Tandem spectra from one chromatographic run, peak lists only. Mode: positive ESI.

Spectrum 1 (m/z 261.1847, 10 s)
strong (>30%): 149.023 261.185
medium (5-30%): 116.054 205.125

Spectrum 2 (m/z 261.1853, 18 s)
strong (>30%): 149.023 261.185
medium (5-30%): 150.028 205.124
weak (<5%): 75.000 91.043 91.062 107.087 183.117

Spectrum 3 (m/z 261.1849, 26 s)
strong (>30%): 149.023 261.185
medium (5-30%): 116.053 205.125
weak (<5%): 121.030 223.913

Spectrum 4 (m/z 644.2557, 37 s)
strong (>30%): 120.081 166.086
medium (5-30%): 121.084 167.090 185.081
weak (<5%): 85.030 86.098 116.072 167.071 209.083

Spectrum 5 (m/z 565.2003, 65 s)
strong (>30%): 188.070 205.097
medium (5-30%): 146.060 189.074
weak (<5%): 118.067 132.082 144.081 147.065 159.091 206.100

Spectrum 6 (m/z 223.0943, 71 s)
strong (>30%): 223.094
medium (5-30%): 86.097 95.050 111.081 123.081 134.097 161.109 165.091 178.089 207.099

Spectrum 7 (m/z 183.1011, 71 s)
strong (>30%): 99.044 123.081 125.060 137.096 153.055 165.091 183.100
medium (5-30%): 93.070 97.065 113.964

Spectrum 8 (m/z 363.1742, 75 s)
strong (>30%): 303.141
medium (5-30%): 86.097 167.070 304.145
weak (<5%): 84.046 110.072 116.071 181.050 203.053 305.153

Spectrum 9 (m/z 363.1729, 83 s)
strong (>30%): 303.141
medium (5-30%): 86.097 167.070 304.145 305.156
weak (<5%): 84.046 120.082 123.046 203.056 303.109

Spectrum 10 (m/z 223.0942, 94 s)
strong (>30%): 223.094
weak (<5%): 86.097 95.050 99.045 109.065 123.081 149.096 165.091 176.070 207.100

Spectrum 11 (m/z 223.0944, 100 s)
strong (>30%): 223.094
medium (5-30%): 86.097 95.050 99.044 109.065 129.104 139.075 149.096 165.091 207.138

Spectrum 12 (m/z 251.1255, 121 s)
strong (>30%): 251.125
medium (5-30%): 85.065 86.097 91.055 95.050 99.044 109.065 120.081 123.080 233.120

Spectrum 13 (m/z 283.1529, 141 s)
strong (>30%): 95.050 99.044 265.142 283.151
medium (5-30%): 109.065 153.091 165.091 225.111 247.132 251.125

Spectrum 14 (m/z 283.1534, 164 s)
strong (>30%): 99.044 165.091 183.102 283.152
medium (5-30%): 93.070 97.065 123.081 125.060 137.096 207.102

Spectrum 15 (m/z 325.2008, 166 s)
strong (>30%): 325.204
medium (5-30%): 95.050 95.086 99.044 107.086 109.065 123.081 125.096 211.075 291.101

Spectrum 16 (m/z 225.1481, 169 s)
strong (>30%): 99.044 137.096 207.138 225.146
medium (5-30%): 107.086 109.101 121.101 123.081 149.096 167.107

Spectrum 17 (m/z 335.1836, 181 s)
strong (>30%): 335.182
medium (5-30%): 91.055 95.050 95.086 99.045 107.086 109.029 221.078
weak (<5%): 123.081 135.080

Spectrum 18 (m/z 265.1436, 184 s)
strong (>30%): 99.044 107.086 109.065 123.081 249.152 265.141
medium (5-30%): 95.050 205.122 247.137 249.116

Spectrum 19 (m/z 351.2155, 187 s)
strong (>30%): 351.220
medium (5-30%): 99.044 109.065
weak (<5%): 93.070 95.086 123.080 125.096 235.094 251.125 333.210

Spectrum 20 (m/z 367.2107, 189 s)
strong (>30%): 367.209
medium (5-30%): 95.050 99.044 107.086 109.065 123.081 125.096 165.090 183.102 349.199

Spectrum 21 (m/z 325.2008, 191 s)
strong (>30%): 95.050 99.044 107.086 109.065 123.081 125.096 137.060 163.075 251.162 325.204

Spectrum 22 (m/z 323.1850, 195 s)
strong (>30%): 323.182
medium (5-30%): 99.044 107.049 107.086 109.065 121.101 123.081 135.080 163.112 249.146

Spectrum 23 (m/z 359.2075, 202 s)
strong (>30%): 83.086 99.044 111.081 125.096 143.070 167.070 181.050 209.117 245.138 256.227

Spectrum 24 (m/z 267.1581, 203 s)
strong (>30%): 81.070 95.086 99.044 107.086 121.101 123.081 173.096 209.117 249.148 267.157

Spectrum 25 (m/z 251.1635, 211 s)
strong (>30%): 251.162
medium (5-30%): 93.070 99.045 107.086 109.102 123.081 133.101 175.112 233.153 247.086

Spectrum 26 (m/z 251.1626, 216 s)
strong (>30%): 251.162
medium (5-30%): 85.065 93.070 123.081 125.096 133.101 151.112 169.122 175.112 233.153

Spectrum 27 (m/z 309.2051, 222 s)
strong (>30%): 99.044 127.112 205.122 223.133 291.195 309.209
medium (5-30%): 107.086 109.065 123.081 163.112

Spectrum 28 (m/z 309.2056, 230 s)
strong (>30%): 95.086 99.044 99.081 107.086 109.101 123.081 125.096 151.112 291.195 309.209

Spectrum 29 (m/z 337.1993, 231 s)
strong (>30%): 337.198
medium (5-30%): 81.070 93.070 95.086 99.044 107.086 109.065 123.081 125.096 133.103

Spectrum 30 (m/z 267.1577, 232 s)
strong (>30%): 267.156
medium (5-30%): 81.070 93.070 95.086 99.044 107.086 121.101 123.081 209.117 249.148

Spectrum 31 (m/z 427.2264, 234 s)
strong (>30%): 427.229
medium (5-30%): 81.070 89.060 93.070 95.086 99.044 107.086 109.065 125.096 133.086

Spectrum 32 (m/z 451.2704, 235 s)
strong (>30%): 451.268
medium (5-30%): 89.061 99.044 107.086 125.096 137.060 165.091 249.146 419.240 433.258

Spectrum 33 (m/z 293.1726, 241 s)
strong (>30%): 81.070 93.070 95.086 99.044 107.086 119.086 123.081 127.113 147.117 149.096

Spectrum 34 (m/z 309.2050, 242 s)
strong (>30%): 81.070 93.070 95.086 99.044 107.086 109.101 121.101 123.081 125.098 291.200

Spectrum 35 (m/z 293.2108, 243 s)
strong (>30%): 81.070 93.071 95.086 99.046 107.086 121.101 123.081 133.101 149.098 209.117

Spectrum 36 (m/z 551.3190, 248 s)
strong (>30%): 125.096 335.182 551.318
medium (5-30%): 95.086 107.086 184.073 213.112 227.127 251.126 401.217

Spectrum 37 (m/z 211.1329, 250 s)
strong (>30%): 81.034 81.070 83.050 83.086 95.050 105.034 133.101 149.060 193.122 211.136

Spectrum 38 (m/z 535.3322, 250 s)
strong (>30%): 535.328
medium (5-30%): 89.060 107.086 109.065 125.096 137.060 227.127 335.182 419.240 477.283

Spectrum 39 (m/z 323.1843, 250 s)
strong (>30%): 81.070 93.070 95.086 99.044 107.086 109.065 123.081 125.096 153.091 323.183

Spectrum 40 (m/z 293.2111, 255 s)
strong (>30%): 93.070 95.086 99.081 107.086 119.086 149.096 151.112 211.075 275.200 293.215

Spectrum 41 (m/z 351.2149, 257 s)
strong (>30%): 95.086 99.044 351.220
medium (5-30%): 81.071 83.086 89.060 93.070 107.086 119.086 123.080

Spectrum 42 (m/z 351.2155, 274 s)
strong (>30%): 111.044 351.214
medium (5-30%): 81.070 93.070 95.086 99.081 101.060 107.086 109.101 129.055

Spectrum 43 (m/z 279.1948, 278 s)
strong (>30%): 81.070 93.070 95.086 107.086 109.101 111.117 121.101 125.060 135.117 149.023

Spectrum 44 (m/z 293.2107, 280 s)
strong (>30%): 81.070 93.070 95.086 99.081 107.086 109.101 121.101 151.112 163.112 275.200

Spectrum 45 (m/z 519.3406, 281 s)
strong (>30%): 519.334
medium (5-30%): 81.070 93.070 95.049 95.086 107.086 109.065 109.101 123.081 125.096

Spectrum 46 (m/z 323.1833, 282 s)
strong (>30%): 323.183
medium (5-30%): 81.070 93.070 95.086 99.081 107.086 109.065 135.080 147.117 153.091

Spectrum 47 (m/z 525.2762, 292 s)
strong (>30%): 445.313 525.278
medium (5-30%): 95.087 97.103 125.098 183.174 189.112 367.113 383.277 446.316

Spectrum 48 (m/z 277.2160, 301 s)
strong (>30%): 81.070 93.070 95.086 105.070 107.086 109.101 121.101 133.101 135.117 149.023

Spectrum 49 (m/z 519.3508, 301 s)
strong (>30%): 184.073 519.350
medium (5-30%): 86.097
weak (<5%): 95.086 107.086 109.101 125.000 125.096 185.077 227.127

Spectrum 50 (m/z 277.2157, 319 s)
strong (>30%): 79.055 81.070 93.070 95.050 95.086 107.086 109.101 121.101 135.117 151.112

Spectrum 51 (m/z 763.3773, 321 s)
strong (>30%): 421.232
medium (5-30%): 146.982 221.055 321.143 365.136 422.235
weak (<5%): 89.060 203.044 322.147 341.266

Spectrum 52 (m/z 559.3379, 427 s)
strong (>30%): 222.965 279.027
medium (5-30%): 89.061 204.956 280.034 335.090 336.097
weak (<5%): 117.093 128.924 254.286

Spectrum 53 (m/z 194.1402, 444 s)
strong (>30%): 97.076 110.072 111.092 112.087 135.044 136.087 149.082 153.113 177.113 194.143

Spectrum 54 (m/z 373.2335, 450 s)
strong (>30%): 90.977 327.227
medium (5-30%): 328.230 373.235
weak (<5%): 91.055 114.896 149.096 169.054 205.786

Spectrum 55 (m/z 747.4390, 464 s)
strong (>30%): 747.438
medium (5-30%): 283.023 489.364 725.493 725.830 726.170
weak (<5%): 80.949 89.061 90.978 226.955

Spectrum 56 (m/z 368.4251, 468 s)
strong (>30%): 124.087 368.425
medium (5-30%): 90.977 324.326
weak (<5%): 80.949 206.141 247.167

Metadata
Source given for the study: environmental samples
Acquired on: Q-Exactive
Preparation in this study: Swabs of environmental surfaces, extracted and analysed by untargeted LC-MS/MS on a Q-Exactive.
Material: environmental swab
Setting: human habitat
Dataset: MS Human Habitat Group 2
